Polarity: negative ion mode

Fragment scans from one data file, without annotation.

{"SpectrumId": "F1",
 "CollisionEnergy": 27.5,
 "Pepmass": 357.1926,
 "mz_array": [59.0126, 121.0288, 223.1340],
 "intensity_array": [100, 2, 3]}

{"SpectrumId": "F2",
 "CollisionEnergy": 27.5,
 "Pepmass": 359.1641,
 "mz_array": [59.0127, 70.9506, 70.9539, 71.0127, 97.0646, 109.0650, 125.0970, 127.1117, 151.0758, 163.1121, 171.1022, 199.0969, 207.1027, 225.1125, 243.1754, 287.1656, 305.1755, 306.1788],
 "intensity_array": [42, 10, 7, 27, 7, 36, 8, 9, 31, 19, 100, 20, 38, 10, 13, 8, 66, 10]}

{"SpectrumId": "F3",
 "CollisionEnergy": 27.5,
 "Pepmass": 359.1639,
 "mz_array": [59.0127, 71.0127, 81.0334, 97.0284, 97.0647, 109.0654, 138.0562, 151.0756, 163.1121, 171.1022, 181.1227, 199.0974, 207.1024, 217.0025, 225.1134, 287.1660, 305.1769, 323.1881],
 "intensity_array": [30, 23, 5, 6, 7, 26, 4, 11, 15, 100, 7, 10, 42, 10, 18, 9, 31, 5]}

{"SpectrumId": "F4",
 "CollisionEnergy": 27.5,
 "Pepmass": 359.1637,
 "mz_array": [59.0127, 71.0126, 97.0648, 109.0650, 125.0958, 127.1124, 133.0655, 151.0761, 163.1122, 171.1022, 199.0968, 207.1024, 211.1324, 217.0034, 225.1128, 243.1747, 287.1654, 305.1761],
 "intensity_array": [32, 24, 9, 36, 6, 6, 6, 36, 17, 100, 17, 40, 6, 8, 26, 16, 16, 56]}

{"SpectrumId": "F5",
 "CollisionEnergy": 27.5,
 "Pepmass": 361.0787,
 "mz_array": [59.0127, 72.9919, 75.0076, 87.0076, 89.0234, 96.9591, 121.0287, 123.0445, 123.0809, 135.0292, 137.0237, 148.0157, 153.0551, 163.0395, 171.1179, 201.1282, 237.1497, 281.1398],
 "intensity_array": [23, 12, 27, 12, 10, 100, 13, 10, 19, 75, 14, 11, 10, 10, 20, 11, 27, 38]}

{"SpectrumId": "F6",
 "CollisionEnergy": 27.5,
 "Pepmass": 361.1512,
 "mz_array": [59.0126, 71.0127, 72.9920, 85.0284, 89.0234, 101.0234, 113.0235, 119.0340, 119.0857, 133.0654, 135.0804, 138.0552, 163.0759, 181.0867, 198.9992, 199.0969, 329.1250, 361.1508],
 "intensity_array": [31, 18, 12, 6, 10, 10, 4, 3, 3, 2, 2, 2, 5, 11, 2, 2, 4, 100]}

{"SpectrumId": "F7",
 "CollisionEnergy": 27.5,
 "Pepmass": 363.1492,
 "mz_array": [59.0126, 63.9613, 72.9919, 73.9821, 74.9898, 76.9691, 79.9562, 87.0077, 96.9591, 132.9957, 135.9828, 139.0758, 141.0914, 151.0065, 205.1230, 239.1106, 257.1220, 363.1486],
 "intensity_array": [6, 7, 7, 5, 7, 5, 6, 22, 9, 18, 4, 21, 15, 45, 11, 4, 12, 100]}

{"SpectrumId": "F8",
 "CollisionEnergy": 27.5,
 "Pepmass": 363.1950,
 "mz_array": [59.0126, 69.0333, 85.0284, 97.0649, 137.0967, 171.1021, 211.1333, 221.1177, 229.1451, 327.2183, 328.2217],
 "intensity_array": [2, 2, 7, 2, 2, 16, 9, 2, 8, 100, 9]}

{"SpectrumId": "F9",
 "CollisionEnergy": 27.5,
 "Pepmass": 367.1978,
 "mz_array": [59.0126, 71.0126, 73.0284, 83.0126, 85.0283, 89.0233, 99.0076, 101.0234, 113.0234, 161.0450, 307.1767, 308.1801],
 "intensity_array": [100, 12, 4, 2, 7, 3, 2, 11, 7, 19, 35, 3]}

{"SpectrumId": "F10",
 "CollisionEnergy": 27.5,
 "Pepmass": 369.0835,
 "mz_array": [57.0334, 59.0126, 71.0127, 83.0128, 85.0284, 111.0079, 117.0185, 119.0495, 129.0187, 135.0445, 141.0187, 143.0343, 163.0395, 173.0085, 179.0347, 191.0194, 207.0508, 223.0460],
 "intensity_array": [14, 27, 18, 34, 100, 31, 75, 39, 32, 21, 16, 13, 46, 13, 20, 31, 61, 45]}

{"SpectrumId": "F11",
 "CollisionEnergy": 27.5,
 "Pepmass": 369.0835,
 "mz_array": [57.0334, 59.0126, 71.0127, 83.0127, 85.0284, 111.0080, 117.0184, 119.0494, 129.0186, 135.0447, 143.0345, 145.0289, 163.0396, 173.0089, 179.0347, 191.0194, 207.0509, 223.0459],
 "intensity_array": [15, 20, 16, 18, 100, 10, 31, 20, 17, 7, 6, 8, 26, 17, 8, 58, 30, 51]}

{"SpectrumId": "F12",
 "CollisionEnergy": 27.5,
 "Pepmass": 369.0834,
 "mz_array": [57.0334, 59.0126, 71.0126, 72.9919, 75.0075, 83.0128, 85.0284, 89.0234, 111.0079, 119.0494, 129.0185, 143.0344, 145.0289, 147.0292, 163.0395, 173.0083, 191.0194, 223.0458],
 "intensity_array": [11, 14, 21, 5, 5, 11, 100, 7, 6, 24, 11, 5, 10, 9, 39, 6, 53, 54]}

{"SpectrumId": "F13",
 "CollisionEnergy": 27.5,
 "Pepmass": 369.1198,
 "mz_array": [55.0177, 59.0126, 69.0334, 71.0127, 72.9920, 85.0285, 95.0128, 97.0285, 99.0078, 141.0186, 183.1026, 185.0088, 186.0123, 369.1198],
 "intensity_array": [4, 5, 100, 3, 2, 4, 2, 19, 24, 7, 2, 56, 2, 14]}

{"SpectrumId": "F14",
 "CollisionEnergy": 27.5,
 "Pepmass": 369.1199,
 "mz_array": [55.0177, 59.0126, 69.0334, 70.0367, 71.0127, 72.9919, 97.0285, 99.0077, 141.0186, 185.0087, 186.0117, 369.1190],
 "intensity_array": [4, 5, 100, 2, 2, 2, 19, 24, 9, 57, 2, 19]}

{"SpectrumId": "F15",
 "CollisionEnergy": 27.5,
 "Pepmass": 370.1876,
 "mz_array": [61.9871],
 "intensity_array": [100]}

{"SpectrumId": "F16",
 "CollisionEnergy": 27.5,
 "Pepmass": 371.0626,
 "mz_array": [57.0334, 59.0126, 69.8821, 71.0126, 85.0284, 89.0233, 111.0077, 129.0186, 133.0135, 135.0446, 147.0292, 191.0194, 209.0301, 210.0337],
 "intensity_array": [6, 5, 2, 6, 54, 3, 3, 5, 4, 3, 4, 22, 100, 3]}

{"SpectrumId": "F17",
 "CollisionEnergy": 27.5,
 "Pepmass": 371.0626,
 "mz_array": [57.0334, 59.0126, 71.0127, 75.0076, 85.0284, 89.0232, 111.0079, 117.0183, 121.0286, 129.0184, 133.0134, 135.0443, 147.0293, 181.0503, 191.0194, 209.0301, 210.0336],
 "intensity_array": [7, 7, 9, 3, 57, 3, 3, 2, 7, 5, 4, 5, 4, 4, 22, 100, 4]}

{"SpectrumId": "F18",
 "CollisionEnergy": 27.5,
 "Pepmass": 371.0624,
 "mz_array": [57.0334, 59.0126, 71.0126, 85.0284, 89.0234, 111.0078, 129.0185, 133.0132, 135.0444, 147.0291, 191.0194, 209.0301, 210.0337],
 "intensity_array": [4, 5, 4, 45, 2, 2, 5, 3, 3, 5, 21, 100, 3]}

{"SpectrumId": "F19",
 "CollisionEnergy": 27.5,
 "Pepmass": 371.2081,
 "mz_array": [55.0177, 57.0333, 59.0126, 71.0127, 73.0283, 83.0128, 85.0284, 89.0234, 95.0128, 99.0078, 101.0235, 102.9850, 113.0236, 119.0341, 159.0294, 161.0450, 209.1545, 371.2077],
 "intensity_array": [6, 7, 47, 100, 29, 16, 45, 22, 7, 15, 78, 19, 42, 7, 11, 55, 11, 63]}

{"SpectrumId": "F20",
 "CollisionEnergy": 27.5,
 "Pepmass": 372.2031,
 "mz_array": [61.9871],
 "intensity_array": [100]}

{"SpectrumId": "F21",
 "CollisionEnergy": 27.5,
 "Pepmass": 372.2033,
 "mz_array": [59.0127, 61.9871],
 "intensity_array": [2, 100]}

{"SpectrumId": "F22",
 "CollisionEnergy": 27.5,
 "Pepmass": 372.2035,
 "mz_array": [59.0125, 61.9871],
 "intensity_array": [4, 100]}

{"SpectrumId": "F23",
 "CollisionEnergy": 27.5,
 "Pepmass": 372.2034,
 "mz_array": [59.0126, 61.9871],
 "intensity_array": [16, 100]}

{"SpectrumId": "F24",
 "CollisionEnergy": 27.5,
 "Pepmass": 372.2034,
 "mz_array": [59.0126, 61.9871],
 "intensity_array": [16, 100]}

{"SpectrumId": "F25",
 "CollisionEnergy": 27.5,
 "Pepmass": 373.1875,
 "mz_array": [58.0048, 59.0126, 71.0127, 72.9920, 83.0128, 85.0285, 87.0077, 89.0234, 95.0129, 101.0235, 113.0236, 119.0341, 131.0341, 143.0344, 149.0451, 179.0561, 193.1233, 373.1875],
 "intensity_array": [2, 100, 56, 5, 3, 11, 2, 66, 4, 37, 23, 37, 3, 4, 2, 5, 8, 54]}

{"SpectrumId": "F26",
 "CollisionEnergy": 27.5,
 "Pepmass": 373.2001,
 "mz_array": [59.0127, 165.1280, 244.1086, 247.2068, 273.1866, 291.1973, 292.2009, 313.1794, 373.2002],
 "intensity_array": [14, 23, 4, 12, 6, 100, 10, 15, 19]}

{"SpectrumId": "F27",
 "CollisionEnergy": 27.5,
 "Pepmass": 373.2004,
 "mz_array": [57.0332, 59.0127, 121.1013, 125.0963, 185.1182, 197.1175, 207.0998, 245.1909, 291.1973, 292.2003, 313.1792, 314.1824],
 "intensity_array": [3, 22, 16, 7, 12, 3, 3, 8, 69, 8, 100, 11]}

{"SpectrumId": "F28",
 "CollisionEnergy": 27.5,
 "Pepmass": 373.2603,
 "mz_array": [57.0335, 59.0126, 61.9870, 71.0127, 73.0282, 85.0283, 123.0807, 125.0962, 127.1118, 137.0960, 155.1071, 171.1021, 229.1446, 230.1517, 327.2179, 355.2499, 371.2470, 373.2599],
 "intensity_array": [2, 4, 1, 1, 1, 1, 1, 3, 2, 1, 2, 9, 1, 1, 1, 1, 1, 100]}

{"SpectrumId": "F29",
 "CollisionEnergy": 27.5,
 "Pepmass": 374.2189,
 "mz_array": [59.0126, 61.9872, 217.0025],
 "intensity_array": [8, 100, 5]}

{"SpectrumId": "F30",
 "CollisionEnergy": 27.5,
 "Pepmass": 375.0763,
 "mz_array": [79.9562, 119.0494, 120.0527, 135.0444, 163.0395, 199.0068, 215.0018, 242.9972, 375.0760],
 "intensity_array": [7, 100, 4, 14, 6, 37, 20, 4, 28]}

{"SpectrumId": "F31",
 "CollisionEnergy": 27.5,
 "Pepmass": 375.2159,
 "mz_array": [59.0126, 95.0492, 195.1388, 217.0032, 223.1342, 246.1234, 275.2019, 278.1141, 279.1172, 293.2129, 294.2159, 315.1948, 316.1983, 338.1225, 375.2151],
 "intensity_array": [27, 30, 9, 4, 9, 12, 6, 78, 3, 100, 8, 23, 3, 8, 7]}

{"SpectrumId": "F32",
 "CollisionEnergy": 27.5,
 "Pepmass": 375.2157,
 "mz_array": [59.0126, 95.0492, 195.1387, 217.0027, 223.1338, 246.1236, 275.2017, 278.1140, 279.1172, 293.2128, 294.2159, 315.1942, 316.1979, 338.1219, 375.2149],
 "intensity_array": [22, 30, 10, 2, 10, 13, 6, 82, 5, 100, 10, 23, 2, 6, 7]}

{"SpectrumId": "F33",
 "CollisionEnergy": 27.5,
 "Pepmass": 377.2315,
 "mz_array": [59.0126, 95.0494, 113.0962, 195.1389, 277.2177, 278.1140, 295.2283, 296.2314, 317.2101, 318.2141, 361.1992, 377.2283],
 "intensity_array": [18, 7, 2, 19, 17, 6, 100, 9, 49, 6, 7, 12]}

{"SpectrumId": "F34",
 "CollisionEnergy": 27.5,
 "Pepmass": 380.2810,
 "mz_array": [59.0126, 217.0033],
 "intensity_array": [100, 2]}

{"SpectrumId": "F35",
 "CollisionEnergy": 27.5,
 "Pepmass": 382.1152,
 "mz_array": [59.0126, 71.0126, 89.0234, 101.0234, 116.0497, 117.0339, 117.0530, 130.0654, 134.0365, 160.0398, 161.0234, 161.0432, 189.0399, 193.0504, 322.0939],
 "intensity_array": [9, 3, 2, 2, 63, 2, 2, 3, 8, 100, 7, 5, 2, 10, 28]}

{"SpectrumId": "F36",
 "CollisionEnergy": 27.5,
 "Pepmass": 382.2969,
 "mz_array": [59.0126, 70.1045],
 "intensity_array": [100, 2]}

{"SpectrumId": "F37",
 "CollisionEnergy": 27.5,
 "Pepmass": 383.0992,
 "mz_array": [59.0127, 75.0076, 117.0184, 117.0337, 117.0552, 119.0495, 134.0367, 135.0405, 145.0288, 149.0604, 163.0396, 178.0271, 189.0402, 193.0504, 194.0537, 207.0507, 221.0456, 383.0987],
 "intensity_array": [8, 6, 3, 12, 5, 37, 94, 4, 44, 8, 32, 8, 17, 100, 5, 3, 19, 16]}

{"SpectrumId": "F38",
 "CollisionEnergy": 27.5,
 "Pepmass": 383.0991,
 "mz_array": [59.0126, 71.0127, 83.0127, 89.0233, 99.0077, 117.0185, 117.0545, 127.0025, 134.0366, 149.0600, 178.0260, 189.0400, 193.0503, 194.0533, 207.0507, 265.0720, 321.0986, 383.0964],
 "intensity_array": [14, 5, 4, 5, 3, 80, 3, 3, 100, 4, 5, 11, 66, 3, 69, 4, 4, 3]}

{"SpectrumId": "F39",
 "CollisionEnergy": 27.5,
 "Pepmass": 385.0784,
 "mz_array": [57.0334, 59.0126, 71.0126, 72.9920, 83.0127, 84.0206, 85.0284, 111.0079, 129.0186, 134.0366, 147.0293, 173.0091, 191.0194, 193.0501, 209.0301, 223.0444],
 "intensity_array": [10, 5, 4, 2, 2, 3, 100, 4, 9, 4, 14, 2, 36, 3, 20, 4]}

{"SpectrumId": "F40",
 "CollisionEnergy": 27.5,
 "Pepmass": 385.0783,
 "mz_array": [57.0334, 59.0126, 71.0126, 72.9920, 83.0127, 84.0206, 85.0284, 87.0079, 103.0027, 111.0081, 119.0494, 129.0187, 134.0365, 147.0293, 163.0395, 191.0195, 209.0301, 223.0452],
 "intensity_array": [12, 8, 5, 2, 3, 3, 100, 2, 2, 4, 3, 10, 3, 15, 4, 41, 16, 7]}

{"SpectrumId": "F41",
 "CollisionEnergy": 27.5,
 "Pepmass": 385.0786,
 "mz_array": [57.0334, 59.0126, 71.0127, 72.9920, 75.0076, 83.0127, 84.0205, 85.0284, 111.0079, 129.0188, 134.0367, 147.0294, 164.0472, 173.0096, 191.0196, 193.0501, 209.0302, 223.0421],
 "intensity_array": [12, 7, 5, 3, 2, 4, 3, 100, 5, 8, 6, 12, 3, 3, 39, 4, 25, 3]}

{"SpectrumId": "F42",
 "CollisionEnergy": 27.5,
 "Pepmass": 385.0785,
 "mz_array": [55.0177, 57.0334, 59.0126, 71.0127, 83.0126, 84.0206, 85.0284, 103.0027, 111.0079, 129.0187, 134.0368, 135.0439, 147.0293, 173.0088, 191.0195, 209.0302, 223.0443],
 "intensity_array": [3, 14, 7, 4, 3, 2, 100, 2, 4, 9, 4, 3, 15, 3, 42, 13, 5]}

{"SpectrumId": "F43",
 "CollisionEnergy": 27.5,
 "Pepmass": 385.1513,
 "mz_array": [83.0127, 99.0078, 109.0288, 112.9872, 125.0236, 137.0237, 142.9980, 150.0318, 165.0189, 173.0088, 174.0165, 211.1339, 223.1341, 267.1237, 287.0571, 288.0644, 307.1190, 367.1410],
 "intensity_array": [15, 13, 9, 21, 16, 100, 30, 16, 38, 18, 82, 23, 11, 13, 12, 15, 15, 43]}

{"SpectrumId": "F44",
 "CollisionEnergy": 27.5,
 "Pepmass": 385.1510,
 "mz_array": [59.0126, 71.0126, 83.0129, 99.0078, 112.9871, 125.0235, 137.0236, 142.9979, 150.0316, 165.0188, 173.0087, 174.0164, 175.0239, 211.1337, 223.1337, 267.1240, 307.1191, 367.1408],
 "intensity_array": [8, 10, 8, 14, 26, 12, 30, 34, 11, 13, 22, 100, 9, 29, 14, 15, 13, 37]}

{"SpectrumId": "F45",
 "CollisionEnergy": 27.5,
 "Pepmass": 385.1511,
 "mz_array": [69.0333, 83.0128, 99.0078, 112.9872, 125.0236, 137.0238, 142.9979, 150.0318, 165.0188, 173.0089, 174.0166, 211.1339, 223.1338, 267.1251, 288.0633, 307.1196, 341.1039, 367.1422],
 "intensity_array": [13, 17, 17, 25, 25, 77, 33, 18, 44, 19, 100, 31, 12, 17, 12, 16, 13, 35]}

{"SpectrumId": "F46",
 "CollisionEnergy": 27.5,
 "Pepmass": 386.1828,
 "mz_array": [61.9871],
 "intensity_array": [100]}

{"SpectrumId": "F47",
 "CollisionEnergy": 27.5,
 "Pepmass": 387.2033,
 "mz_array": [55.0177, 57.0334, 59.0126, 71.0127, 73.0283, 83.0127, 85.0284, 89.0233, 95.0128, 99.0077, 101.0234, 113.0235, 119.0341, 143.0342, 159.0293, 161.0449, 225.1496, 387.2031],
 "intensity_array": [6, 7, 46, 100, 30, 14, 45, 22, 8, 12, 71, 41, 7, 5, 9, 49, 13, 85]}

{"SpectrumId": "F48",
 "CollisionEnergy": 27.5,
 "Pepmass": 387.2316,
 "mz_array": [59.0125, 71.0125, 85.0285, 103.9192, 233.0710, 314.0962, 316.7751, 341.1088],
 "intensity_array": [100, 38, 23, 21, 25, 24, 25, 26]}

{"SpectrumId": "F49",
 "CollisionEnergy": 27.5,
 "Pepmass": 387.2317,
 "mz_array": [59.0126, 71.0126, 89.0235, 90.0812, 101.0238, 113.0234],
 "intensity_array": [100, 33, 15, 13, 17, 14]}

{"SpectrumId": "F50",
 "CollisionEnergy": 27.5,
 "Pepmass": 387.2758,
 "mz_array": [59.0126, 253.2179],
 "intensity_array": [100, 10]}

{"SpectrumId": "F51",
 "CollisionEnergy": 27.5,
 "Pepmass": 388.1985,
 "mz_array": [61.9871],
 "intensity_array": [100]}

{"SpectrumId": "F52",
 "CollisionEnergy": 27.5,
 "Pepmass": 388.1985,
 "mz_array": [59.0127, 61.9871, 79.9563, 96.9591],
 "intensity_array": [2, 100, 4, 8]}

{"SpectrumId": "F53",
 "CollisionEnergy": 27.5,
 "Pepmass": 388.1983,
 "mz_array": [61.9871, 96.9591],
 "intensity_array": [100, 7]}

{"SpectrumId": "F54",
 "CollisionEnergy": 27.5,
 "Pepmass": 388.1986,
 "mz_array": [59.0126, 61.9871, 79.9562, 80.9640, 96.9592, 291.1980],
 "intensity_array": [5, 100, 6, 2, 7, 2]}

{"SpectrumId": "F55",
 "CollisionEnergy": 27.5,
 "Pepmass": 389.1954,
 "mz_array": [59.0126, 61.9871, 71.0490, 93.0337, 109.0650, 111.0442, 121.0651, 149.0604, 245.1911, 249.1105, 257.1161, 287.1649, 289.1815, 290.1852, 307.1921, 311.1629, 329.1731, 330.1749],
 "intensity_array": [23, 3, 6, 4, 14, 14, 3, 8, 4, 3, 7, 4, 100, 8, 12, 5, 70, 7]}

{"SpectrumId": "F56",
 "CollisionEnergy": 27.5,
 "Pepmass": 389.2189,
 "mz_array": [55.0177, 57.0334, 59.0126, 71.0127, 73.0283, 83.0127, 85.0284, 87.0077, 89.0234, 95.0129, 99.0078, 101.0234, 113.0235, 119.0341, 147.1173, 159.0294, 161.0449, 389.2191],
 "intensity_array": [6, 6, 56, 100, 31, 15, 46, 4, 19, 8, 13, 75, 41, 8, 5, 10, 52, 69]}

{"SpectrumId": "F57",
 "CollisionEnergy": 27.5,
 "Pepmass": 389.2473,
 "mz_array": [59.0126, 80.9641, 129.8382, 161.0452, 255.2325],
 "intensity_array": [100, 21, 10, 9, 11]}

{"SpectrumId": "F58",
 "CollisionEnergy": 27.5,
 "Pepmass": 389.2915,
 "mz_array": [59.0126],
 "intensity_array": [100]}

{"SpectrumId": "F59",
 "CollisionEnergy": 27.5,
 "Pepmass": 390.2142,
 "mz_array": [59.0126, 61.9872],
 "intensity_array": [2, 100]}

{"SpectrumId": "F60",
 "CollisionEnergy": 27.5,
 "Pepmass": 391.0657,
 "mz_array": [59.0126, 71.0127, 72.9919, 75.0076, 85.0285, 87.0077, 89.0235, 99.0078, 101.0234, 113.0236, 115.0030, 117.0185, 127.0029, 129.0185, 157.0136, 159.0293, 175.0244, 177.0404],
 "intensity_array": [22, 34, 13, 23, 10, 100, 16, 22, 10, 15, 9, 27, 15, 10, 14, 9, 20, 14]}

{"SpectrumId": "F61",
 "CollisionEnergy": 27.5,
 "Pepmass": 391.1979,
 "mz_array": [59.0126, 71.0127, 89.0233, 101.0234, 113.0235, 119.0341],
 "intensity_array": [100, 4, 5, 3, 2, 3]}

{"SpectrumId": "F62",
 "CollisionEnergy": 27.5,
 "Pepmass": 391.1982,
 "mz_array": [59.0126, 61.9871, 71.0126, 89.0233, 101.0235, 119.0341, 167.0345, 179.0564, 331.1762],
 "intensity_array": [100, 9, 4, 5, 4, 2, 3, 2, 3]}

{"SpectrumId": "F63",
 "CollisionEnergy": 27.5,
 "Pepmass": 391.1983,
 "mz_array": [57.0334, 59.0126, 71.0126, 89.0234, 99.0441, 101.0235, 113.0235, 119.0340, 179.0557],
 "intensity_array": [5, 100, 7, 9, 4, 5, 3, 4, 2]}

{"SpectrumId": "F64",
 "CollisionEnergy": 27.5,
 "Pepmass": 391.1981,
 "mz_array": [57.0334, 59.0126, 71.0127, 89.0233, 99.0441, 101.0234, 113.0234, 119.0341, 179.0559, 331.1755],
 "intensity_array": [4, 100, 7, 10, 3, 5, 4, 4, 3, 2]}

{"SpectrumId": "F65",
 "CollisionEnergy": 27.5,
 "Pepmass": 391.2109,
 "mz_array": [59.0126, 71.0127, 85.0284, 101.0235, 161.0456, 193.0844, 197.0813, 223.1338, 285.1472, 291.1972, 297.1853, 305.1380, 313.1790, 329.1741, 330.1768, 331.1779, 375.2046, 391.2134],
 "intensity_array": [100, 8, 4, 4, 5, 4, 6, 7, 9, 11, 16, 5, 21, 26, 5, 10, 4, 29]}

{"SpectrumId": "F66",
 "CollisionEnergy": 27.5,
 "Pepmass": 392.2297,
 "mz_array": [59.0126, 61.9871],
 "intensity_array": [7, 100]}

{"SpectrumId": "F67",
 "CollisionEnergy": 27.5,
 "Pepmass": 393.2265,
 "mz_array": [59.0126, 61.9871, 129.0912, 147.1174, 165.1278, 181.1229, 197.1187, 211.1343, 215.1052, 233.1160, 234.1198, 251.1150, 293.1240, 293.2136, 311.2232, 312.2271, 333.2048, 393.2260],
 "intensity_array": [42, 11, 4, 5, 6, 3, 10, 13, 8, 100, 4, 5, 11, 14, 99, 5, 8, 19]}

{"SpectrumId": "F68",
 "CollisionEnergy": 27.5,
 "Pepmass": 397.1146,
 "mz_array": [59.0126, 71.0127, 75.0077, 85.0284, 95.0129, 99.0441, 101.0234, 108.0207, 109.0287, 113.0234, 123.0082, 135.0292, 145.0285, 152.0109, 153.0189, 220.0734, 235.0975, 397.1141],
 "intensity_array": [5, 6, 3, 8, 5, 6, 3, 73, 42, 2, 4, 6, 2, 74, 21, 2, 7, 100]}

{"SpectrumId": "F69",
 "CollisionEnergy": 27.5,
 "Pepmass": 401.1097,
 "mz_array": [57.0334, 59.0126, 71.0127, 73.0283, 85.0284, 89.0234, 101.0234, 108.0207, 109.0286, 113.0235, 151.0759, 152.0108, 153.0188, 163.0760, 179.1072, 203.1074, 221.1183, 401.1094],
 "intensity_array": [14, 29, 27, 12, 15, 14, 14, 71, 60, 10, 15, 71, 35, 13, 10, 40, 57, 100]}

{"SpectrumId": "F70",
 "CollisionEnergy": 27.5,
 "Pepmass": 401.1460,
 "mz_array": [59.0126, 71.0127, 85.0284, 89.0234, 101.0235, 113.0234, 119.0343, 135.0293, 146.0365, 161.0602, 164.0473, 179.0709, 180.0749, 191.0190, 209.0290, 341.1106],
 "intensity_array": [100, 7, 6, 6, 3, 3, 3, 2, 16, 6, 13, 61, 3, 2, 2, 3]}

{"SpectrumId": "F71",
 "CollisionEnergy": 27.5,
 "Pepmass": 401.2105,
 "mz_array": [59.0126, 69.0333, 71.0127, 89.0234, 99.0444, 101.0235, 113.0237, 119.0341, 121.0287, 135.0436, 137.0602, 179.0560, 181.0657, 225.0568, 313.0717, 341.1094, 342.1107, 371.2593],
 "intensity_array": [58, 9, 35, 39, 10, 23, 14, 17, 100, 9, 45, 17, 9, 11, 19, 100, 9, 56]}

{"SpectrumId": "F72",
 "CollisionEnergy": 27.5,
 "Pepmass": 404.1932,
 "mz_array": [59.0126, 61.9872],
 "intensity_array": [9, 100]}

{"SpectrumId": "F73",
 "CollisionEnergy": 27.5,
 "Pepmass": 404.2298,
 "mz_array": [59.0126, 61.9871, 345.1404, 389.2489],
 "intensity_array": [12, 100, 4, 5]}

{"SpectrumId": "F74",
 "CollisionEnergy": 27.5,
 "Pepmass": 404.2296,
 "mz_array": [61.9871],
 "intensity_array": [100]}
